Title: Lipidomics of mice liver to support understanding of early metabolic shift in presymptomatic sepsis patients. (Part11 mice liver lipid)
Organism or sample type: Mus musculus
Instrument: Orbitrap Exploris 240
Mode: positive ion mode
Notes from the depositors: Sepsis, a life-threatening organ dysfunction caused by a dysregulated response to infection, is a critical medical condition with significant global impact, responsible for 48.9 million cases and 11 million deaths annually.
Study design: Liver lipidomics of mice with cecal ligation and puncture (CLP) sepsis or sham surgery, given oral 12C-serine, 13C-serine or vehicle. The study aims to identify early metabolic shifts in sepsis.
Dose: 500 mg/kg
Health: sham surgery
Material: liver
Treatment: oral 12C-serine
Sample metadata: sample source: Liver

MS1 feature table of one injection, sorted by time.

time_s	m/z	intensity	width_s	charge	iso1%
70	630.308	2.8e5	3	1	30
70	600.468	2.3e5	7	1	28
70	318.300	1.6e5	3	-	-
71	428.352	2.1e5	3	1	29
71	596.371	2.6e5	3	1	36
71	366.337	2.1e5	3	1	28
72	232.928	2.0e5	53	-	-
73	508.340	2.9e5	5	1	27
73	301.216	2.1e5	5	-	-
73	356.389	1.4e5	3	-	-
73	300.290	1.2e6	3	1	20
73	504.309	7.8e5	3	1	26
74	282.905	3.6e5	63	-	-
74	302.224	2.8e5	3	1	18
74	528.309	1.8e5	4	1	34
75	458.348	1.9e5	3	1	31
76	414.321	2.9e5	5	1	26
77	284.331	4.3e5	3	1	22
77	330.337	1.1e6	4	1	22
78	572.371	9.0e5	4	1	35
78	370.295	5.3e5	4	-	-
78	426.358	1.8e5	3	-	-
78	227.128	1.6e5	3	-	-
79	293.248	3.2e5	5	-	-
79	644.494	2.0e5	5	-	-
79	400.343	1.6e5	5	-	-
79	277.216	1.9e5	6	-	-
79	614.483	1.7e5	15	-	-
80	544.338	1.6e6	4	1	38
80	580.292	1.2e6	5	1	25
80	616.287	5.0e5	3	-	-
80	991.672	5.0e5	3	-	-
80	560.311	3.6e5	3	-	-
80	580.360	3.4e5	5	1	48
80	1041.644	3.4e5	2	-	-
80	602.275	3.2e5	5	-	-
80	600.468	2.9e5	5	-	-
80	526.431	2.5e5	20	-	-
80	317.247	2.2e5	5	-	-
80	920.558	1.6e5	3	-	-
80	354.285	1.6e5	24	-	-
80	564.316	1.6e5	4	-	-
80	658.510	1.5e5	11	-	-
81	1015.630	1.5e6	3	1	70
81	606.295	1.1e6	3	1	31
81	650.265	7.1e5	3	-	-
81	442.368	5.7e5	3	1	33
81	515.313	4.2e5	3	-	-
81	684.273	3.7e5	3	-	-
81	622.271	3.6e5	3	-	-
81	648.342	2.6e5	4	-	-
81	632.254	2.3e5	4	-	-
81	424.363	2.3e5	11	-	-
81	650.439	2.1e5	3	-	-
81	227.451	2.1e5	3	-	-
81	538.308	1.9e5	5	-	-
81	586.309	1.8e5	3	-	-
81	594.376	5.1e5	5	-	-
81	478.327	3.8e5	4	-	-
81	302.305	2.9e5	3	-	-
81	371.241	2.4e5	8	-	-
81	530.325	2.2e5	3	-	-
81	648.279	2.2e5	4	-	-
81	674.439	2.0e5	3	-	-
82	309.242	5.6e5	6	1	28
82	556.442	2.6e5	7	-	-
83	402.358	1.1e6	3	-	-
83	426.358	5.3e5	5	1	35
83	270.315	2.8e5	3	-	-
83	449.079	2.1e5	3	-	-
83	242.121	1.7e5	53	-	-
84	512.416	4.3e5	4	-	-
84	660.306	2.2e5	7	-	-
84	219.174	2.1e5	3	-	-
84	228.105	1.9e5	53	-	-
84	484.384	1.9e5	14	-	-
84	538.245	1.8e5	4	-	-
84	551.381	1.7e5	3	-	-
84	524.361	1.7e6	3	-	-
84	225.060	1.6e6	4	-	-
84	548.371	1.5e6	4	1	36
84	203.086	6.0e5	4	-	-
84	528.392	4.8e5	4	-	-
84	207.033	4.7e5	4	-	-
84	476.275	4.3e5	4	-	-
84	226.042	3.4e5	3	-	-
84	436.282	3.0e5	4	-	-
84	560.227	2.9e5	3	-	-
84	375.095	2.7e5	3	-	-
84	570.458	2.1e5	17	-	-
84	623.064	2.0e5	3	-	-
84	389.397	1.9e5	31	-	-
84	523.385	1.9e5	5	-	-
84	716.437	1.6e5	5	-	-
85	225.043	1.6e6	4	-	-
85	494.173	1.4e6	3	1	32
85	300.061	1.3e6	4	-	-
85	301.058	1.1e6	3	-	-
85	467.125	1.0e6	4	1	35
85	429.089	8.3e5	4	1	44
85	256.300	7.2e5	3	1	18
85	227.022	6.3e5	3	-	-
85	248.059	6.1e5	4	-	-
85	552.195	4.6e5	4	1	44
85	468.389	4.6e5	5	-	-
85	241.074	2.5e5	4	-	-
85	283.030	2.4e5	3	-	-
85	227.040	1.9e5	3	-	-
85	606.308	1.8e5	4	-	-
85	462.147	1.6e5	4	-	-
85	470.369	1.6e5	5	-	-
85	322.078	1.5e5	3	-	-
86	548.301	8.7e5	4	1	48
86	576.332	6.8e5	3	-	-
86	482.405	3.0e5	14	1	44
86	620.393	2.9e5	7	-	-
86	560.387	2.2e5	3	-	-
86	255.944	1.8e5	36	-	-
86	583.324	2.8e5	3	-	-
86	636.424	2.5e5	4	1	27
86	438.379	2.1e5	18	-	-
86	357.300	2.0e5	3	-	-
87	462.379	2.3e5	3	-	-
88	424.363	2.6e5	4	-	-
88	487.352	4.0e5	4	1	28
89	502.291	3.9e5	4	1	29
89	462.298	1.6e5	3	-	-
89	518.255	1.5e5	4	-	-
89	586.243	1.5e5	3	1	41
89	646.408	1.5e5	5	1	30
90	368.352	6.5e5	4	1	26
90	387.205	2.3e5	3	1	14
90	311.258	1.9e5	3	-	-
90	523.098	3.1e5	3	1	38
90	540.124	2.5e5	4	1	48
90	363.311	1.7e5	3	-	-
93	355.070	3.3e5	3	1	26
93	412.379	3.0e5	4	1	23
93	319.284	1.6e5	4	1	22
94	654.332	1.0e6	3	1	36
94	710.395	4.5e5	4	1	38
94	682.364	3.5e5	4	1	40
94	637.306	2.8e5	4	1	35
95	510.356	1.3e6	5	1	26
95	482.361	2.1e5	5	1	30
98	259.206	9.1e5	3	1	18
99	532.421	1.7e5	4	1	36
99	441.321	1.6e5	4	1	27
100	504.390	2.1e5	3	1	33
100	468.309	1.7e5	4	1	24
100	508.377	1.5e5	5	1	23
102	219.174	2.5e5	10	1	9
103	650.439	4.7e5	6	1	38
109	358.368	1.3e6	4	1	22
109	382.368	8.2e5	4	1	25
109	300.290	4.2e5	3	1	19
109	550.387	2.4e5	5	1	30
112	523.098	2.6e5	3	1	48
114	662.322	1.0e6	3	1	30
114	608.323	7.5e5	5	1	31
114	634.328	4.2e5	3	-	-
114	562.327	3.7e5	3	1	27
114	543.342	2.0e5	4	2	59
114	408.293	1.7e5	3	-	-
114	660.286	1.4e5	4	-	-
114	566.340	1.4e5	4	-	-
115	427.303	6.5e5	3	1	27
115	387.310	2.5e5	4	-	-
115	506.360	2.5e5	5	-	-
115	630.305	2.1e5	3	-	-
115	450.379	1.9e5	4	1	44
115	676.311	1.8e5	5	-	-
115	371.240	1.6e5	7	-	-
115	454.389	2.6e5	4	1	39
116	584.473	1.6e5	4	-	-
118	269.226	1.8e6	4	1	28
118	286.229	1.7e6	4	1	24
118	255.211	1.3e6	5	1	24
118	430.389	8.2e5	4	-	-
118	523.097	1.9e5	2	-	-
119	298.347	1.3e6	4	-	-
119	225.043	1.2e6	4	-	-
119	224.063	7.4e5	3	-	-
119	581.189	5.7e5	5	-	-
119	464.314	4.2e5	5	-	-
119	225.061	4.2e5	5	-	-
119	503.107	4.0e5	5	-	-
120	445.120	1.7e6	4	1	35
120	315.093	1.6e6	4	1	30
120	297.082	1.5e6	4	1	19
120	375.095	1.4e6	4	1	20
120	561.129	1.2e6	4	1	33
120	299.062	9.8e5	5	-	-
120	203.086	9.7e5	5	-	-
120	281.053	7.5e5	4	-	-
120	248.059	5.2e5	3	-	-
120	227.449	3.9e5	5	-	-
120	580.191	2.6e5	5	-	-
121	568.192	1.7e6	4	1	45
121	504.306	7.6e5	4	1	35
